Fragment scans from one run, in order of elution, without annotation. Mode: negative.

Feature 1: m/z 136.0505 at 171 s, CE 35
57.9326 20
65.0133 23
65.9973 38
67.0289 26
96.0315 23
109.0397 36
118.0400 58
136.0508 100

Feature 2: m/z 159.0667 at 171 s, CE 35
61.9871 20
65.0133 42
78.9176 100
91.0288 17
106.0398 35
113.0958 16
118.0397 21
118.9408 51
132.0557 44
159.0665 62

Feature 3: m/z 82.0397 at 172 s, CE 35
64.0181 7
65.9974 13
66.0086 12
66.0167 4
66.9580 5
72.0630 2
82.0398 100

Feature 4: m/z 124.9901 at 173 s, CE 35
79.9560 3
96.9589 100
124.9902 42

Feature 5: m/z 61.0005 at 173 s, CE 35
60.9918 100

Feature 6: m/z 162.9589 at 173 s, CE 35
56.9945 100
65.0131 3
82.0398 7
119.0489 4
120.0553 3
121.0508 34
122.9664 42
136.0505 6
140.9771 27
162.9592 9

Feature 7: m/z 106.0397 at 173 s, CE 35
59.9953 1
64.0181 10
65.0133 14
79.0289 1
106.0399 100

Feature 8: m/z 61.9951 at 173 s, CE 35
60.9919 1
61.9872 100
61.9952 41

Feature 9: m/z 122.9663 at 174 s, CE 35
55.9360 5
56.9945 27
58.0286 17
64.0181 13
81.0446 100
82.0285 27
96.0444 7

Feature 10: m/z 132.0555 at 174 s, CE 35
50.0024 6
64.0180 8
65.0133 18
67.0289 61
77.0133 8
81.0445 21
91.0289 100
93.0000 8
105.0445 30
132.0556 88

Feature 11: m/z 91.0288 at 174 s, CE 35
50.0024 19
50.9919 1
59.9661 3
64.0180 4
65.0133 2
74.9895 20
75.9610 3
91.0289 100

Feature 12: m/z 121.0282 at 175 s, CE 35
65.9973 23
89.0966 5
93.0333 15
94.0285 5
94.0397 5
121.0282 100

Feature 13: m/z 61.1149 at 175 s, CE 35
60.9919 100

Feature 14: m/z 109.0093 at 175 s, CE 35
50.0024 3
58.0286 7
64.0179 3
65.0132 4
67.0289 100
68.0129 9
82.0285 22
89.0031 3
109.0095 17

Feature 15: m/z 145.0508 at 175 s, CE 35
50.9354 3
53.9170 3
55.9371 3
77.0133 9
118.0399 100
125.8865 4
145.0511 34

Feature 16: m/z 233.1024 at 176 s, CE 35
81.0333 17
83.0490 100
127.0390 3
145.0496 9
233.1028 8

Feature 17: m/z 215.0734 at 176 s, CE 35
65.9570 11
66.9648 22
92.0493 3
93.0527 4
142.9964 4
144.0000 5
144.0077 4
147.0998 8
149.1155 12
215.0736 100

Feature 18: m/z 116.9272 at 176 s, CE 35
67.9800 1
71.0490 2
73.0282 2
79.0544 1
90.0086 3
99.9246 21
116.9273 100

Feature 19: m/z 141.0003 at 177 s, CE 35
63.9612 26
74.9925 100
86.9500 4
93.0332 6
105.0314 4
114.0086 5
141.0005 25

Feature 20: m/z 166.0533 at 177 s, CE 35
79.9561 48
80.9639 4
166.0534 100

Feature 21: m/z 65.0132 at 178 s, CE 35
64.0054 3
64.9690 1
65.0133 100

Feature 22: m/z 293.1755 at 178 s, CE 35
61.9871 3
71.0126 9
79.9561 3
146.9648 2
192.1151 5
219.2446 7
220.1465 45
221.1543 100
236.1051 81
293.1774 23

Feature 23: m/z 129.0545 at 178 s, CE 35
51.9296 62
59.0126 65
65.0132 80
78.0681 61
85.0648 100
105.9695 72
114.9103 60

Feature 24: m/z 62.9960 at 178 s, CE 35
62.9961 100

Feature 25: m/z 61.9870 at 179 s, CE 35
60.9919 1
61.9872 100
61.9952 39

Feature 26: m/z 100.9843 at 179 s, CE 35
56.9946 100
58.0287 35
60.9920 37
69.0411 21
70.9272 19
74.9926 41

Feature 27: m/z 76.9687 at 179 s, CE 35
59.9661 4
59.9841 4
76.9688 100

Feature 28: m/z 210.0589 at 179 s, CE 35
63.9612 11
64.9690 15
80.9638 4
92.0492 7
96.9588 4
122.0316 6
124.9902 19
141.0005 75
156.0115 62
210.0588 100

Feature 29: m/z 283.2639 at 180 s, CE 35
215.7101 2
283.2641 100

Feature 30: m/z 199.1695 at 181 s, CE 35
57.0333 7
59.0126 4
74.9925 6
78.9176 4
85.0282 17
155.0162 6
155.0704 5
155.1072 4
184.0006 5
199.1697 100

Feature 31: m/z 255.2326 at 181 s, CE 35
167.0319 1
255.2328 100

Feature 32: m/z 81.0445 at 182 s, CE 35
64.0181 5
65.0133 19
81.0446 100

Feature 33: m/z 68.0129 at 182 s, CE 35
50.0024 48
51.2524 1
51.3837 1
55.5582 1
63.0630 1
63.6491 1
65.9973 2
68.0129 100

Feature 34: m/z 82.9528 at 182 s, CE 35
66.9580 5
81.0333 1
82.9529 100

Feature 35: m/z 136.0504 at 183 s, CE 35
63.9612 21
65.9972 27
67.0288 24
76.0063 20
93.0333 21
96.0315 31
101.1086 21
106.0399 40
118.0397 39
136.0506 100

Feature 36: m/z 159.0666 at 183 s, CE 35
61.9871 15
65.0133 35
74.9925 12
78.9176 100
106.0398 32
113.0959 13
118.0399 22
118.9408 30
132.0556 53
159.0665 71

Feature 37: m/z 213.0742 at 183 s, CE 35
63.9612 10
64.9690 21
92.0493 3
93.0527 3
136.0427 3
141.0004 3
142.0041 5
147.0998 8
149.1154 12
213.0779 100

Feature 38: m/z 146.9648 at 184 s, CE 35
61.9871 100
65.0133 4
105.0445 6
119.0240 5
120.0555 5
146.9655 3

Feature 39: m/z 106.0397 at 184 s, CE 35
64.0180 10
65.0133 15
79.0288 1
106.0398 100

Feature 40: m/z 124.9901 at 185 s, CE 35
79.9561 2
96.9589 100
124.9903 42

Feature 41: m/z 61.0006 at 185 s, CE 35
60.9919 100

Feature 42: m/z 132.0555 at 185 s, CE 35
52.8977 5
65.0133 16
67.0289 67
77.0132 11
81.0446 24
91.0289 100
93.0000 8
105.0445 30
132.0555 100

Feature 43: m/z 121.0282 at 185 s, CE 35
60.9583 5
65.0132 5
65.9973 29
67.0496 4
68.8831 4
84.9487 5
93.0333 16
116.1174 5
121.0283 100

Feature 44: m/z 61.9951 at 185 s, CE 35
60.9919 1
61.9872 100
61.9952 40

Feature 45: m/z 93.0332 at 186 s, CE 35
50.9522 1
63.9532 1
65.0133 3
65.0385 2
65.9973 2
66.0338 1
73.0102 3
74.9895 1
79.1024 1
93.0334 100

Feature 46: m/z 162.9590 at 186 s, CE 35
56.9945 100
61.9872 4
65.0132 3
82.0398 5
120.0554 4
121.0508 41
122.9664 41
136.0506 7
140.9771 31
162.9592 10

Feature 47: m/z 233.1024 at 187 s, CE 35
81.0333 17
83.0489 100
85.0282 4
127.0389 3
145.0496 9
233.1028 8

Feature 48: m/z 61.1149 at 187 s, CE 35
60.9919 100

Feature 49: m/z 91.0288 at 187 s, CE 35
50.0024 24
59.0126 3
59.9661 4
64.0181 4
65.0133 2
74.9895 29
75.9610 5
82.9545 1
91.0289 100

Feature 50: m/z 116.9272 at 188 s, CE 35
57.0333 1
59.0125 1
71.0490 3
73.0282 2
78.8879 1
90.0085 3
95.0982 1
99.9245 22
116.9273 100

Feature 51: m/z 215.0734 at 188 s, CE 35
65.9570 11
66.9648 19
92.0492 3
93.0526 4
142.9964 4
143.9998 4
144.0079 5
147.0998 9
149.1155 13
215.0735 100

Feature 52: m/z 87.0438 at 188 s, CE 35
64.2647 3
72.1082 5
78.8668 4
82.0569 3
82.6422 4
87.0439 100

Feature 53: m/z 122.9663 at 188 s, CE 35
56.9946 41
58.0287 24
59.9840 14
64.0181 12
65.0134 12
79.9561 20
81.0446 100
82.0287 35
95.0127 10
96.0442 13

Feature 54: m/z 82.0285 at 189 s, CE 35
64.0181 7
65.9972 10
66.0085 10
66.9581 4
82.0286 100

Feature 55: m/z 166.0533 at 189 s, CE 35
79.9561 49
80.9639 4
166.0534 100

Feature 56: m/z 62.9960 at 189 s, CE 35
60.9919 1
62.9961 100

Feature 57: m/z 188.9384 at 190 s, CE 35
56.9945 100
59.9841 15
65.0021 4
82.9528 5
83.0489 19
85.0083 4
105.0145 9
147.0666 6
162.9590 6
188.9386 99

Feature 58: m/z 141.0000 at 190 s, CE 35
63.9612 29
68.9306 5
71.1023 5
74.9925 100
75.9934 6
114.0089 5
124.1439 5
126.0395 6
141.0006 31

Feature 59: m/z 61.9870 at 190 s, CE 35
60.9919 1
61.9871 100
61.9952 39

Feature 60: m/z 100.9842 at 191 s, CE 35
56.9946 100
58.0286 46
59.0211 20
60.9918 51
61.0899 19
61.9872 19
74.9926 36
79.1042 23
80.0423 19
86.9918 18

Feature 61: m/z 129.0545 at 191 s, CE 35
59.0126 37
65.0134 60
67.0723 32
78.9419 33
85.0282 59
85.0647 55
111.0441 54
129.0546 100

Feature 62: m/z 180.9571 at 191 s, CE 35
61.9872 5
74.9926 100
78.9177 3
78.9578 5
80.9156 7
95.9748 4
140.9645 40
153.1676 3
158.9753 16
180.9576 6

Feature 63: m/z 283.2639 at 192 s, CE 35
283.2641 100

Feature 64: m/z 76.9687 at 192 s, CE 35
59.9660 3
59.9840 6
76.9688 100

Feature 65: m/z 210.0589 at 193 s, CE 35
63.9612 13
64.9690 14
80.9639 5
92.0492 7
96.9588 4
122.0317 4
124.9902 20
141.0005 73
156.0115 61
210.0589 100

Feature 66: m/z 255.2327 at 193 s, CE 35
255.2327 100

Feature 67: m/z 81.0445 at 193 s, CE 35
64.0180 6
65.0133 21
78.9549 1
78.9799 1
81.0445 100

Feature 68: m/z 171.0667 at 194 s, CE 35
65.0133 32
78.9176 14
89.0133 14
96.9588 27
105.0446 19
127.0753 26
130.0399 14
144.0557 25
153.0547 9
171.0664 100

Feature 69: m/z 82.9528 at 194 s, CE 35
66.9580 6
81.0333 1
82.9529 100

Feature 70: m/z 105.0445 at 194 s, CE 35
54.9016 3
59.0126 3
64.0180 32
65.0133 9
105.0445 100

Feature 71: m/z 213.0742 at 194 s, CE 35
63.9612 10
64.9690 20
92.0493 3
93.0527 3
136.0428 3
141.0006 3
142.0041 5
147.0999 7
149.1155 13
213.0779 100

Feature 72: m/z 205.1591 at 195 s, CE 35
56.9946 6
59.9840 1
123.9010 1
166.0535 4
189.1279 1
205.1592 100

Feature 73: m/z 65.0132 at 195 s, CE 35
53.0807 1
65.0133 100

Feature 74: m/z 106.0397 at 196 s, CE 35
59.9953 1
64.0180 11
65.0133 15
74.0272 1
106.0398 100

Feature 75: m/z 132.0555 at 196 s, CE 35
64.0180 4
65.0133 14
67.0289 67
77.0133 7
81.0445 19
86.9378 3
91.0289 100
93.0001 7
105.0446 27
132.0556 90

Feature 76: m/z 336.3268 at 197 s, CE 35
58.0285 4
61.9871 3
83.8889 2
96.9588 4
124.9899 9
206.9801 2
216.0734 16
274.8818 3
318.8871 2
336.3272 100

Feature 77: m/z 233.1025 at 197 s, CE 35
73.0283 3
81.0333 17
83.0490 100
85.0283 12
101.0232 3
112.0154 3
113.0233 3
127.0390 4
145.0497 8
233.1029 8

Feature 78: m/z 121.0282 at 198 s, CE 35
60.9648 6
65.9972 31
79.9561 8
93.0333 19
94.9916 13
121.0283 100

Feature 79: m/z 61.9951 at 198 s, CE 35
60.9919 1
61.9871 100
61.9952 37

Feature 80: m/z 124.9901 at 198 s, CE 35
79.9560 3
96.9588 100
124.9902 44

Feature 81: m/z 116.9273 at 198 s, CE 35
66.9577 1
71.0489 2
73.0282 3
90.0087 3
98.9949 1
99.9246 16
116.9274 100

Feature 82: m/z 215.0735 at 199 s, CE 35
65.9570 11
66.9648 22
85.0282 6
93.0526 3
142.9962 3
143.9997 5
144.0079 5
147.0997 8
149.1154 13
215.0735 100

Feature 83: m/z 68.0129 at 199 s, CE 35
50.0024 43
56.0752 1
56.9270 1
62.4560 1
65.9973 3
68.0129 100

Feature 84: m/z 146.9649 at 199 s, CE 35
61.9871 100
68.0129 2
105.0445 3
119.0239 3

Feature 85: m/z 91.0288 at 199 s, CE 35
50.0024 22
59.9660 6
63.8910 2
64.0180 5
65.0133 3
74.9895 31
75.9610 4
79.0475 2
91.0289 100

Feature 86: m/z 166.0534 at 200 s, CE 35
79.9561 46
80.9639 4
166.0534 100

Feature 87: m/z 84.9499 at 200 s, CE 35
68.9550 5
84.9499 100

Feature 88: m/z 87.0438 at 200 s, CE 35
56.0624 2
69.9500 2
87.0439 100

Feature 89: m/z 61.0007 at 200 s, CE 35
60.9918 100

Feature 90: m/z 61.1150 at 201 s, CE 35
60.9918 100

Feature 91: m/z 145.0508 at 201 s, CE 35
56.9820 5
77.0133 11
79.9982 5
99.0804 8
118.0399 100
131.9519 5
137.8468 6
145.0508 40

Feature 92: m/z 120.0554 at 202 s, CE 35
61.9872 7
63.9949 2
65.0133 4
65.9973 4
78.9654 2
79.0288 5
79.9560 7
91.0623 2
95.0861 2
120.0556 100

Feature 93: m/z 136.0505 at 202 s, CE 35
64.9690 50
65.0133 52
65.9973 55
93.0446 100
99.1364 45
109.0396 63
118.0400 48
133.9921 42
136.0505 88

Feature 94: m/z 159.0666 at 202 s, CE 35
61.9872 15
65.0133 23
78.9176 100
93.0527 12
106.0397 21
113.0961 13
118.0400 13
118.9410 31
132.0556 28
159.0664 42

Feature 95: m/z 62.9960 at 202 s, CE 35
62.9961 100

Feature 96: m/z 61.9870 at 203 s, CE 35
60.9919 1
61.9871 100
61.9952 39

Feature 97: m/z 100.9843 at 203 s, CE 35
56.9945 100
58.0286 18
60.9919 52
74.9925 32
84.9499 46

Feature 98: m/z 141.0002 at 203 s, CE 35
63.9612 38
74.9926 100
141.0005 32

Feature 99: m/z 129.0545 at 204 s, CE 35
59.0126 100
73.9854 44
78.9695 43
85.0646 44
129.0550 91

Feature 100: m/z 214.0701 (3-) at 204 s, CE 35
64.9690 2
65.9570 5
66.9648 14
92.0493 5
138.0385 3
142.9963 4
146.0965 6
148.1121 12
158.0072 2
214.0701 100

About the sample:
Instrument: Q Exactive
Setting: Puget Sound seawater, 8 m depth, summer
Method: HILIC negative mode DDA
Time: 6 hours
Treatment: 13C7,15N-labelled homarine
Material: marine particulate matter on filter
Dose: 90 nM
Latitude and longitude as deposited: 48.15 N, 123.01 W
Study: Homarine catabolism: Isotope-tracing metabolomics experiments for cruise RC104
